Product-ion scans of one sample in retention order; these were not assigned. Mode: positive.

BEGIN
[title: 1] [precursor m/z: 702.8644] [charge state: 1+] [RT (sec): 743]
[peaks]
90.9772 : 688
158.9642 : 638
226.9517 : 999
294.9390 : 32
362.9261 : 61
END

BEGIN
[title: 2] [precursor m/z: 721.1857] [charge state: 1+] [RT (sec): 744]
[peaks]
90.9772 : 67
118.8680 : 36
162.0497 : 44
226.9502 : 46
303.3395 : 159
575.2375 : 72
576.2498 : 111
629.2535 : 124
661.2759 : 141
662.2831 : 61
689.2702 : 111
721.1808 : 999
END

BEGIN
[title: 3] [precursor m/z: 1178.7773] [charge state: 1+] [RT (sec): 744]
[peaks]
90.9772 : 219
158.9642 : 367
226.9517 : 999
294.9392 : 63
303.3025 : 27
303.3431 : 48
362.9258 : 308
430.9142 : 280
498.9010 : 70
566.8897 : 37
END

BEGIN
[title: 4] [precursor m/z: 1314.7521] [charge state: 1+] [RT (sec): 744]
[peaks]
90.9773 : 187
158.9641 : 329
226.9258 : 36
226.9517 : 999
294.9388 : 54
316.2036 : 21
362.9262 : 278
430.9142 : 338
498.9032 : 115
566.8895 : 100
634.8654 : 22
END

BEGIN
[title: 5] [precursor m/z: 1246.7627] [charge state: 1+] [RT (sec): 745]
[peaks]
90.9772 : 191
158.9644 : 295
226.9304 : 20
226.9516 : 999
294.9386 : 49
303.3281 : 47
362.9260 : 275
430.9139 : 312
498.8978 : 95
566.8876 : 56
END

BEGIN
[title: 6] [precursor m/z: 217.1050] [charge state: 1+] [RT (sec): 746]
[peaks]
62.9824 : 122
63.0287 : 29
80.9485 : 375
81.8948 : 22
87.0590 : 27
90.9771 : 109
114.9775 : 25
120.9875 : 27
175.7911 : 27
217.1047 : 999
END

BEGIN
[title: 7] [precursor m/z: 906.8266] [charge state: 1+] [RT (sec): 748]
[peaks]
90.9772 : 426
158.9643 : 468
226.9516 : 999
294.9386 : 47
362.9260 : 189
430.9146 : 72
END

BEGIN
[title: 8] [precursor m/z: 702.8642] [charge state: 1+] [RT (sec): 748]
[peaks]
90.9772 : 679
158.9642 : 562
226.9516 : 999
294.9391 : 20
362.9262 : 46
END

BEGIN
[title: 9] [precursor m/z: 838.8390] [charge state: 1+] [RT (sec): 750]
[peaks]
90.9772 : 505
158.9642 : 531
226.9516 : 999
294.9390 : 57
303.3412 : 23
362.9261 : 187
430.9169 : 49
END

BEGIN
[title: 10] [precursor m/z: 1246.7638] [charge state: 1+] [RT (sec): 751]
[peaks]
90.9772 : 190
158.9642 : 288
226.9517 : 999
294.9392 : 56
362.9259 : 286
430.9142 : 322
498.9040 : 76
566.8870 : 62
END

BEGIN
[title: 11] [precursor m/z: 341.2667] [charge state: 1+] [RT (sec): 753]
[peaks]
64.9779 : 123
68.8936 : 61
184.9306 : 57
248.1605 : 72
341.2664 : 999
END

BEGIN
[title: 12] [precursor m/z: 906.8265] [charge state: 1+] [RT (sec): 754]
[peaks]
90.9772 : 429
158.9642 : 456
226.9516 : 999
294.9390 : 56
362.9263 : 221
430.9139 : 81
END

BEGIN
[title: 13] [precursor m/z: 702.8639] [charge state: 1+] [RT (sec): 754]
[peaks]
90.9772 : 689
158.9642 : 584
226.9516 : 999
294.9380 : 25
362.9257 : 50
END

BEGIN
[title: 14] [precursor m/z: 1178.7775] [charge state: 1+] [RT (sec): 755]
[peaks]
90.9772 : 261
158.9642 : 369
226.9517 : 999
294.9390 : 64
303.3169 : 56
362.9262 : 329
430.9144 : 322
498.9024 : 75
566.8842 : 32
END

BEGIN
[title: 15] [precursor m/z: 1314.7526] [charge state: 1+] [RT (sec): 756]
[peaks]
90.9772 : 167
158.9642 : 297
226.9516 : 999
294.9385 : 57
362.9261 : 291
430.9140 : 299
498.8996 : 96
566.8888 : 77
634.8723 : 31
END

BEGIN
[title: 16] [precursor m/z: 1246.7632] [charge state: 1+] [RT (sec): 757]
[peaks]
90.9771 : 203
158.9643 : 335
226.9516 : 999
294.9389 : 52
303.3183 : 39
362.9269 : 316
430.9137 : 394
498.9032 : 72
566.8855 : 52
END

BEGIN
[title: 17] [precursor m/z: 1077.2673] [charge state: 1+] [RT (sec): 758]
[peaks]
90.9773 : 421
118.8686 : 57
158.9651 : 270
158.9780 : 60
218.1037 : 241
226.9520 : 794
362.9249 : 209
369.1957 : 67
430.9109 : 107
498.9028 : 57
555.5712 : 54
566.8890 : 56
830.8593 : 56
1077.2650 : 999
END

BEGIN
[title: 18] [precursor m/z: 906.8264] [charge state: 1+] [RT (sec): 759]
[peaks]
90.9772 : 410
158.9642 : 480
226.9517 : 999
294.9398 : 58
362.9261 : 225
430.9133 : 87
END

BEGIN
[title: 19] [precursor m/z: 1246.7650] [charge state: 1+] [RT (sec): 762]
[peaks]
90.9772 : 201
158.9643 : 387
218.2228 : 51
226.9517 : 999
294.9384 : 56
362.9267 : 266
430.9144 : 349
498.8999 : 98
566.8920 : 63
END

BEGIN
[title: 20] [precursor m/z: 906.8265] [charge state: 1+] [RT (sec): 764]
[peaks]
90.9771 : 435
158.9642 : 468
226.9516 : 999
294.9388 : 53
362.9263 : 205
430.9140 : 76
END

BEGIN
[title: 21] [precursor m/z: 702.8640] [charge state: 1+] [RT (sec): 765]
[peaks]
90.9771 : 717
158.9642 : 605
226.9516 : 999
294.9386 : 32
362.9270 : 52
END

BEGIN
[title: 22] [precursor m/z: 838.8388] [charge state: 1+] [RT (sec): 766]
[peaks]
90.9771 : 484
158.9642 : 499
226.9515 : 999
294.9395 : 63
362.9261 : 167
430.9154 : 49
END

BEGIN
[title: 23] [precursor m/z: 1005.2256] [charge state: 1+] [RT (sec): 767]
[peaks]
90.9766 : 112
144.0248 : 45
158.9640 : 77
218.7884 : 162
226.9522 : 98
362.9285 : 49
651.3951 : 51
1005.2266 : 999
END

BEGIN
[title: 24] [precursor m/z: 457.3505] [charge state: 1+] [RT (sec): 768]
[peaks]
56.9128 : 45
184.8890 : 98
184.9800 : 59
215.1431 : 53
360.1978 : 47
406.8821 : 49
457.3472 : 999
END

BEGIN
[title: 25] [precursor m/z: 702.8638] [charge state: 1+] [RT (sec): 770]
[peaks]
90.9772 : 619
158.9642 : 582
226.9516 : 999
294.9392 : 30
362.9269 : 54
END

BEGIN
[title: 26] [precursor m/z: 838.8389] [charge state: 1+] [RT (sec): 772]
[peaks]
90.9772 : 457
158.9642 : 462
226.9516 : 999
294.9387 : 62
362.9265 : 155
430.9135 : 56
END

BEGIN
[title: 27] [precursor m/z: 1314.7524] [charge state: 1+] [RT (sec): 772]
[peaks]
90.9772 : 175
158.9643 : 285
218.1059 : 62
226.9515 : 999
294.9384 : 74
362.9264 : 309
430.9135 : 341
498.9020 : 105
566.8868 : 69
634.8753 : 34
702.8596 : 27
770.8513 : 20
END

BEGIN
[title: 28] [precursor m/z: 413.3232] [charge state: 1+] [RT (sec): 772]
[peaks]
59.0879 : 48
68.9592 : 49
118.8811 : 64
202.8981 : 56
214.1335 : 56
216.8282 : 182
216.8543 : 259
303.3390 : 120
413.3274 : 999
END

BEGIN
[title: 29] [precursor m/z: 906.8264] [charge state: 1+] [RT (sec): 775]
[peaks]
90.9772 : 431
158.9642 : 457
226.9516 : 999
294.9388 : 59
362.9264 : 202
430.9146 : 70
END

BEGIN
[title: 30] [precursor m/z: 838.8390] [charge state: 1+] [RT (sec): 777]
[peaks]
90.9772 : 459
158.9642 : 484
226.9516 : 999
294.9377 : 48
362.9263 : 165
430.9149 : 40
END

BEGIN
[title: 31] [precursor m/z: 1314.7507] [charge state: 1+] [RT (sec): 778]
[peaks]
90.9772 : 194
158.9642 : 329
226.9516 : 999
294.9375 : 59
303.3311 : 38
362.9262 : 275
430.9134 : 348
498.9031 : 101
566.8880 : 83
634.8749 : 28
702.8559 : 22
END

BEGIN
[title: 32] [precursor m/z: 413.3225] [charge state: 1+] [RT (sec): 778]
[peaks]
74.0972 : 86
118.9267 : 66
217.0425 : 432
303.3266 : 123
413.3257 : 999
END

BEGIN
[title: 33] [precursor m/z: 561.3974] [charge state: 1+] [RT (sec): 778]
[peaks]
64.9782 : 58
89.0962 : 55
303.3091 : 114
303.3486 : 100
371.9201 : 71
535.5930 : 63
561.3980 : 999
END

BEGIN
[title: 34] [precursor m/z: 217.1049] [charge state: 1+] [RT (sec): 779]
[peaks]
62.9823 : 85
80.9485 : 475
90.9772 : 147
154.8946 : 26
217.1047 : 999
END

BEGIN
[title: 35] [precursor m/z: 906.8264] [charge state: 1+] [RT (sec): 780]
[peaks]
90.9772 : 436
158.9642 : 490
226.9516 : 999
294.9388 : 61
303.3371 : 29
362.9266 : 207
430.9142 : 89
END

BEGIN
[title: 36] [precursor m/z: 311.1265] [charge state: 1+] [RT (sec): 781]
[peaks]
142.9386 : 999
175.0340 : 240
210.9347 : 32
220.1875 : 105
311.1263 : 517
END

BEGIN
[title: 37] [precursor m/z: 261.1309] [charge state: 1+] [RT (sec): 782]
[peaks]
216.9618 : 105
216.9876 : 138
261.1308 : 999
END

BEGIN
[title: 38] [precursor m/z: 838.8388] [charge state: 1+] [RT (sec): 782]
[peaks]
90.9772 : 481
158.9643 : 534
226.9516 : 999
294.9392 : 50
362.9264 : 179
430.9133 : 52
END

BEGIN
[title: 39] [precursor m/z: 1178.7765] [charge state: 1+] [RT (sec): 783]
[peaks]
90.9772 : 229
158.9643 : 361
226.9516 : 999
294.9391 : 57
303.3342 : 26
362.9265 : 294
430.9141 : 312
498.9004 : 77
566.8855 : 29
END

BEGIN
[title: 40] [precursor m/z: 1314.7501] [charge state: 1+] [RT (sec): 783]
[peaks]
90.9772 : 195
158.9642 : 302
226.9517 : 999
294.9403 : 51
303.3284 : 49
362.9261 : 284
430.9139 : 366
498.9018 : 113
566.8876 : 93
634.8730 : 28
702.8619 : 21
END

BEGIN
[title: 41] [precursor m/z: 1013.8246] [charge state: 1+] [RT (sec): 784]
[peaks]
76.0924 : 52
79.9156 : 64
90.9771 : 471
129.9876 : 543
144.8811 : 57
158.9645 : 388
178.0722 : 56
197.9736 : 152
226.9515 : 999
264.9614 : 67
265.9627 : 858
362.9261 : 194
401.9362 : 147
430.9115 : 99
456.5225 : 64
469.9250 : 109
END

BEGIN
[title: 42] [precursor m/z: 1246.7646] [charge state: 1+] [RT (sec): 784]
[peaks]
90.9772 : 196
158.9642 : 331
226.9516 : 999
294.9378 : 47
362.9263 : 255
430.9138 : 303
498.9004 : 71
566.8906 : 53
END

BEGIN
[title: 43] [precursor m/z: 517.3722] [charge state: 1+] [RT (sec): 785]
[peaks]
90.9776 : 93
303.3245 : 166
377.6575 : 53
377.9464 : 66
429.7834 : 57
517.3721 : 999
END

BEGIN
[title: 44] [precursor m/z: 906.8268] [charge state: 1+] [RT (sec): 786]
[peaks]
90.9772 : 404
158.9642 : 502
218.2500 : 24
226.9517 : 999
294.9390 : 56
362.9263 : 203
430.9144 : 83
END

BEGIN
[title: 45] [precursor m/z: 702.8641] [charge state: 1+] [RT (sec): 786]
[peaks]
90.9772 : 717
158.9642 : 604
226.9516 : 999
294.9386 : 25
362.9261 : 52
END

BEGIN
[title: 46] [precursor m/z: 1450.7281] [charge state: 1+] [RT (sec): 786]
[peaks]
158.9643 : 273
226.9517 : 999
294.9392 : 74
303.3111 : 36
362.9265 : 302
430.9144 : 307
498.9003 : 131
566.8890 : 135
634.8728 : 50
702.8607 : 36
END

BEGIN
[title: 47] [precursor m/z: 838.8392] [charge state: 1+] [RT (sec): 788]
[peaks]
90.9772 : 480
158.9643 : 511
226.9517 : 999
294.9388 : 54
362.9265 : 165
430.9143 : 53
END

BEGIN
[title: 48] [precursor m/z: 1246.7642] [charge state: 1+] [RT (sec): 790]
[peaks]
90.9772 : 238
158.9642 : 353
226.9517 : 999
294.9389 : 73
303.3424 : 21
362.9263 : 276
430.9140 : 312
498.9026 : 88
566.8910 : 43
END

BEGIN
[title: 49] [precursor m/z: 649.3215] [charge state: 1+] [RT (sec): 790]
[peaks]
64.9781 : 35
90.9775 : 68
95.1162 : 28
181.9780 : 29
239.0882 : 37
267.9887 : 35
363.8637 : 32
529.3719 : 260
649.3185 : 999
END

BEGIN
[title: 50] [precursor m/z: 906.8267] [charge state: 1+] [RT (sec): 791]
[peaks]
90.9772 : 435
158.9642 : 502
226.9516 : 999
294.9392 : 52
362.9264 : 179
430.9140 : 90
END

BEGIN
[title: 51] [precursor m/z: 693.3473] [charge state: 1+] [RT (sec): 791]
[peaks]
55.0761 : 96
77.0365 : 196
90.9768 : 162
158.9635 : 135
169.0195 : 90
216.9237 : 148
226.9500 : 179
255.2341 : 94
303.3409 : 330
355.2176 : 95
461.2859 : 574
479.2955 : 387
501.3184 : 170
573.3160 : 104
573.3995 : 999
574.4369 : 113
665.1215 : 92
675.4100 : 982
END

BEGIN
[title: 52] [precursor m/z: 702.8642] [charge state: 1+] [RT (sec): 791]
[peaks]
90.9772 : 723
158.9642 : 614
226.9516 : 999
294.9386 : 26
362.9258 : 51
END

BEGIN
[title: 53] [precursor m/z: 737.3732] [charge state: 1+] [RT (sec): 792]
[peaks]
57.0704 : 49
74.0972 : 213
85.8798 : 32
90.9770 : 139
158.9634 : 87
218.7783 : 66
218.8031 : 85
226.9511 : 128
306.8980 : 36
320.7221 : 37
467.8539 : 34
617.4245 : 226
693.8223 : 37
737.3715 : 999
END

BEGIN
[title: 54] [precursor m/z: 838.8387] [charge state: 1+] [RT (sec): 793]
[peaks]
90.9771 : 503
158.9642 : 529
226.9515 : 999
294.9394 : 60
362.9261 : 195
430.9135 : 53
END

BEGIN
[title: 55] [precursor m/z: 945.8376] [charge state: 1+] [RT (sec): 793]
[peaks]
71.0221 : 61
90.9772 : 477
129.9876 : 539
158.9648 : 391
197.9750 : 168
226.9518 : 978
265.9627 : 999
294.9426 : 64
303.3313 : 174
362.9270 : 100
369.2292 : 74
401.9378 : 140
405.9960 : 66
472.1542 : 54
END

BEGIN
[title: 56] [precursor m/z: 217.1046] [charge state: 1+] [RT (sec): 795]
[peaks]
62.9823 : 117
80.9485 : 500
90.9770 : 144
217.1047 : 999
END

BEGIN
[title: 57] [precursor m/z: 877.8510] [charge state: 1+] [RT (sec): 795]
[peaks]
90.9772 : 498
105.1273 : 58
129.9877 : 659
158.9642 : 468
197.9750 : 242
226.9517 : 999
265.9624 : 831
269.9049 : 55
303.3409 : 97
310.9199 : 51
362.9243 : 94
401.9382 : 168
617.3449 : 59
724.4905 : 78
END

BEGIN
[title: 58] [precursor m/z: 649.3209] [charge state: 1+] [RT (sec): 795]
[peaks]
90.9773 : 49
142.9384 : 36
303.3266 : 80
349.2349 : 22
529.3719 : 245
533.7642 : 21
649.3231 : 999
END

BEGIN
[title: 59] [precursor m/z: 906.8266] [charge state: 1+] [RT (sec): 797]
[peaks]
90.9771 : 435
158.9642 : 471
226.9515 : 999
294.9388 : 59
362.9265 : 221
430.9133 : 83
END

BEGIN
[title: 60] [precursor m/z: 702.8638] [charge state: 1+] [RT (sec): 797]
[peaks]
90.9772 : 717
158.9642 : 611
226.9516 : 999
294.9394 : 30
362.9269 : 45
END

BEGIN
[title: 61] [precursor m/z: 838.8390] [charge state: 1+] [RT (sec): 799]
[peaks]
90.9772 : 470
158.9642 : 486
226.9516 : 999
294.9388 : 44
362.9261 : 169
430.9148 : 59
END

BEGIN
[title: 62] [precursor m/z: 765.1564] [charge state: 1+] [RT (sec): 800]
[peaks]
112.8592 : 70
134.9730 : 62
303.3049 : 136
303.3478 : 180
662.9828 : 85
722.2110 : 62
765.1553 : 999
END

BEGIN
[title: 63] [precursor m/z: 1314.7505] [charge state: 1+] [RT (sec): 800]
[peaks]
90.9772 : 177
158.9642 : 282
226.9517 : 999
294.9391 : 66
303.3239 : 33
362.9261 : 275
430.9143 : 332
498.8997 : 86
566.8866 : 90
634.8776 : 27
END

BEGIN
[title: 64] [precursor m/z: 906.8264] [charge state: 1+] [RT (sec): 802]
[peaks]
90.9772 : 423
158.9642 : 478
217.1696 : 31
226.9516 : 999
294.9392 : 55
362.9261 : 199
430.9141 : 82
END

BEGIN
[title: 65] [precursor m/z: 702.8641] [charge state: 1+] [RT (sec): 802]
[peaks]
90.9771 : 683
158.9641 : 616
226.9515 : 999
294.9391 : 30
362.9267 : 53
END

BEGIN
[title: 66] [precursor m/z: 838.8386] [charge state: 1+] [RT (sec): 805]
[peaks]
90.9772 : 472
158.9642 : 476
226.9516 : 999
294.9389 : 51
362.9264 : 178
430.9135 : 60
END

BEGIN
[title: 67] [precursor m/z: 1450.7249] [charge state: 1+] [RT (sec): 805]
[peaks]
158.9640 : 227
226.9516 : 999
294.9382 : 75
362.9263 : 308
430.9136 : 371
498.9017 : 137
525.1022 : 20
566.8879 : 136
634.8794 : 75
702.8560 : 28
END

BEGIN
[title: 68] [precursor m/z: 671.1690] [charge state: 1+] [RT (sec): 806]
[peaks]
51.9105 : 39
62.9824 : 42
198.9650 : 265
242.9554 : 121
303.3124 : 20
311.0909 : 147
355.0798 : 236
399.1804 : 105
467.2054 : 999
END

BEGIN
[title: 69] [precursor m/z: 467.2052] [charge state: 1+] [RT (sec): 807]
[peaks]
51.9103 : 36
62.9824 : 324
198.9648 : 878
224.9445 : 31
242.9546 : 370
311.0898 : 444
355.0797 : 716
399.1778 : 39
467.2050 : 999
END

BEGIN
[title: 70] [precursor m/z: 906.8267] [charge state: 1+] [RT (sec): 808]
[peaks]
90.9772 : 441
158.9642 : 491
226.9516 : 999
294.9394 : 49
362.9259 : 237
430.9143 : 94
467.2066 : 20
END

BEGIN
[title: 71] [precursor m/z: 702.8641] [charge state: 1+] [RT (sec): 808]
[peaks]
90.9772 : 695
158.9642 : 619
226.9516 : 999
294.9406 : 24
362.9254 : 51
END

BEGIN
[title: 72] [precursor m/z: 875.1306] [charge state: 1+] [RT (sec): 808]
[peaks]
62.9824 : 21
198.9650 : 165
242.9547 : 79
303.3193 : 26
311.0899 : 107
355.0799 : 195
399.1804 : 22
467.2052 : 999
END

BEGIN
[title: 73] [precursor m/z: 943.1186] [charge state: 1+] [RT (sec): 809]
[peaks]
198.9651 : 107
242.9544 : 49
311.0901 : 87
355.0793 : 163
467.2050 : 999
603.1815 : 35
END

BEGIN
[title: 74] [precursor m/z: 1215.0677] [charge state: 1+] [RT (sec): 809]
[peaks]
90.9772 : 21
198.9648 : 55
220.7678 : 29
226.9511 : 25
242.9549 : 36
311.0911 : 54
355.0797 : 155
467.2051 : 999
468.2095 : 20
507.1968 : 35
603.1786 : 171
END

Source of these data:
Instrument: Q Exactive HF
Preparation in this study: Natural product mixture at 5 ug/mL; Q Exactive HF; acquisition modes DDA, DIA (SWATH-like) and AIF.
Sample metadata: method: data-dependent acquisition (DDA), Q Exactive HF; material: mixture of natural product standards; run type: standard; dose: 5 ug/mL
Title: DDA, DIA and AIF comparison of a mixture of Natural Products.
